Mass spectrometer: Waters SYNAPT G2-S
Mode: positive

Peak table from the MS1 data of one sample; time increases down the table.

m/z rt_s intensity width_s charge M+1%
262.105 77 4.7e2 9 - -
327.175 77 4.4e2 17 - -
678.142 77 4.3e2 10 - -
325.089 78 2.1e3 15 - -
180.088 78 2.1e3 16 - -
170.081 78 1.4e3 10 - -
413.120 78 9.9e2 13 - -
290.098 78 9.8e2 16 - -
455.105 78 9.6e2 12 - -
660.163 78 8.4e2 10 - -
190.134 78 7.8e2 19 - -
313.133 78 7.4e2 25 - -
304.115 78 7.1e2 11 - -
323.182 78 6.7e2 14 - -
423.138 78 6.2e2 18 - -
435.127 78 5.9e2 6 - -
306.042 78 5.9e2 11 - -
257.094 78 5.7e2 7 - -
383.131 78 5.7e2 11 - -
300.083 78 5.5e2 7 - -
212.111 78 5.0e2 7 - -
277.142 78 5.0e2 13 - -
313.177 78 4.7e2 10 - -
514.156 78 4.6e2 9 - -
251.139 78 4.1e2 15 - -
244.093 79 2.0e3 16 - -
284.110 79 1.8e3 18 - -
397.146 79 1.7e3 11 - -
273.093 79 1.3e3 6 - -
197.103 79 1.1e3 15 - -
267.136 79 1.0e3 14 - -
270.095 79 8.5e2 16 - -
336.104 79 7.3e2 13 - -
284.092 79 6.2e2 25 - -
327.141 79 5.9e2 8 - -
268.093 79 5.5e2 10 - -
359.166 79 5.4e2 13 - -
294.135 79 5.0e2 15 - -
345.152 79 4.9e2 10 - -
270.077 80 2.3e3 21 - -
137.045 80 2.2e3 15 - -
246.023 80 2.1e3 12 - -
321.059 80 2.1e3 8 - -
329.156 80 2.0e3 15 - -
293.135 80 1.9e3 16 - -
312.068 80 1.5e3 8 - -
295.151 80 1.5e3 17 - -
335.100 80 1.4e3 7 - -
134.071 80 1.3e3 14 - -
211.108 80 1.2e3 14 - -
156.084 80 1.1e3 6 - -
280.094 80 9.6e2 35 - -
228.101 80 9.5e2 23 - -
321.167 80 9.4e2 14 - -
301.125 80 8.8e2 23 - -
275.125 80 8.4e2 15 - -
306.131 80 8.4e2 16 - -
164.071 80 8.1e2 20 - -
246.110 80 8.0e2 17 - -
309.168 80 7.9e2 15 - -
255.008 80 7.7e2 15 - -
402.154 80 7.4e2 7 - -
272.111 80 7.2e2 23 - -
421.125 80 6.8e2 11 - -
328.211 80 6.3e2 27 - -
216.064 80 6.3e2 14 - -
345.090 80 6.2e2 10 - -
179.082 80 6.2e2 31 - -
337.160 80 6.2e2 16 - -
299.055 80 6.1e2 17 - -
276.082 80 6.0e2 16 - -
128.082 80 5.9e2 16 - -
150.066 80 5.7e2 13 - -
168.077 80 5.5e2 16 - -
315.228 80 5.2e2 22 - -
288.120 80 5.1e2 19 - -
287.145 81 1.7e3 18 - -
328.044 81 1.5e3 11 - -
451.082 81 1.4e3 9 1 47
186.088 81 1.2e3 14 - -
253.154 81 1.0e3 9 - -
297.167 81 9.9e2 13 - -
389.156 81 9.8e2 14 - -
299.159 81 9.1e2 17 - -
467.062 81 8.9e2 7 - -
186.124 81 8.0e2 15 - -
195.076 81 7.7e2 23 - -
249.108 81 7.3e2 5 - -
180.138 81 7.2e2 12 - -
185.100 81 7.0e2 16 - -
319.152 81 6.6e2 12 - -
486.502 81 6.6e2 17 - -
226.180 81 6.4e2 15 - -
286.108 81 6.0e2 20 - -
311.183 81 5.3e2 12 - -
294.168 81 4.7e2 17 - -
399.140 81 4.3e2 8 - -
411.186 81 4.3e2 6 - -
104.058 81 4.2e2 27 - -
194.117 83 1.7e3 9 - -
122.025 83 1.1e3 24 - -
195.149 83 9.2e2 5 - -
248.105 83 9.0e2 10 - -
159.008 83 8.6e2 11 - -
189.127 83 8.5e2 8 - -
344.151 83 8.5e2 12 - -
209.128 83 7.9e2 15 - -
180.102 83 7.5e2 17 - -
268.153 83 7.1e2 20 - -
142.068 83 7.0e2 16 - -
229.119 83 6.6e2 24 - -
231.112 83 5.8e2 10 - -
244.154 83 4.6e2 12 - -
111.092 83 4.5e2 14 - -
172.133 84 1.2e3 5 - -
253.156 84 9.4e2 26 - -
244.096 84 9.3e2 7 - -
310.146 84 8.6e2 16 - -
324.059 84 8.4e2 12 - -
156.102 84 8.1e2 15 - -
203.062 84 7.7e2 10 - -
351.016 84 7.5e2 9 - -
419.114 84 6.9e2 9 - -
174.092 84 5.4e2 15 - -
149.132 84 5.0e2 16 - -
405.130 84 4.5e2 8 - -
222.112 84 4.4e2 10 - -
201.125 84 4.1e2 11 - -
210.076 85 1.4e3 11 - -
260.185 85 1.0e3 14 - -
170.092 85 9.4e2 23 - -
111.044 85 8.4e2 5 - -
155.118 85 8.2e2 8 - -
309.143 85 6.9e2 19 - -
171.047 85 6.5e2 13 - -
249.070 85 6.3e2 15 - -
143.082 85 6.1e2 14 - -
223.091 85 6.1e2 7 - -
308.086 85 6.0e2 11 - -
109.101 85 5.8e2 12 - -
120.080 85 5.1e2 13 - -
170.117 85 5.1e2 26 - -
245.126 85 5.0e2 14 - -
405.135 85 4.9e2 21 - -
435.092 85 4.9e2 13 - -
317.150 85 4.8e2 6 - -
124.087 85 4.6e2 12 - -
179.069 85 4.5e2 10 - -
119.086 85 4.2e2 13 - -
125.060 86 2.0e3 16 - -
114.091 86 2.0e3 4 - -
244.118 86 1.6e3 19 - -
514.533 86 1.2e3 22 1 39
173.092 86 1.0e3 15 - -
178.122 86 9.8e2 9 - -
144.031 86 6.7e2 10 - -
227.102 86 6.4e2 24 - -
176.070 86 6.0e2 13 - -
184.133 86 5.4e2 14 - -
285.334 86 5.4e2 20 - -
164.107 86 5.1e2 11 - -
330.226 86 5.1e2 14 - -
284.148 86 5.1e2 7 - -
182.063 86 4.6e2 12 - -
176.042 86 4.6e2 5 - -
181.133 86 4.1e2 10 - -
137.060 87 1.5e3 10 - -
253.118 87 1.3e3 24 - -
326.195 87 1.1e3 16 - -
157.097 87 9.7e2 20 - -
279.093 87 9.5e2 40 - -
172.097 87 8.4e2 17 - -
131.088 87 7.3e2 12 - -
235.133 87 6.6e2 17 - -
402.174 87 6.3e2 18 - -
239.175 87 6.1e2 7 - -
167.107 87 5.6e2 10 - -
610.181 87 5.6e2 18 - -
151.076 87 5.5e2 12 - -
148.112 87 5.5e2 7 - -
759.220 87 5.4e2 13 1 60
194.154 87 5.4e2 9 - -
250.071 87 5.1e2 11 - -
121.101 87 5.0e2 18 - -
216.122 87 4.8e2 9 - -
249.123 87 4.8e2 13 - -
236.127 87 4.7e2 4 - -
148.076 87 4.7e2 10 - -
265.064 87 4.3e2 19 - -
321.165 87 4.2e2 5 - -
322.128 87 4.0e2 9 - -
362.368 87 4.0e2 12 - -
151.123 88 1.5e3 6 - -
372.237 88 1.3e3 16 - -
138.091 88 1.3e3 9 - -
138.055 88 1.0e3 19 - -
334.337 88 8.6e2 23 - -
267.138 88 8.5e2 15 - -
192.138 88 8.3e2 7 - -
211.144 88 7.4e2 7 - -
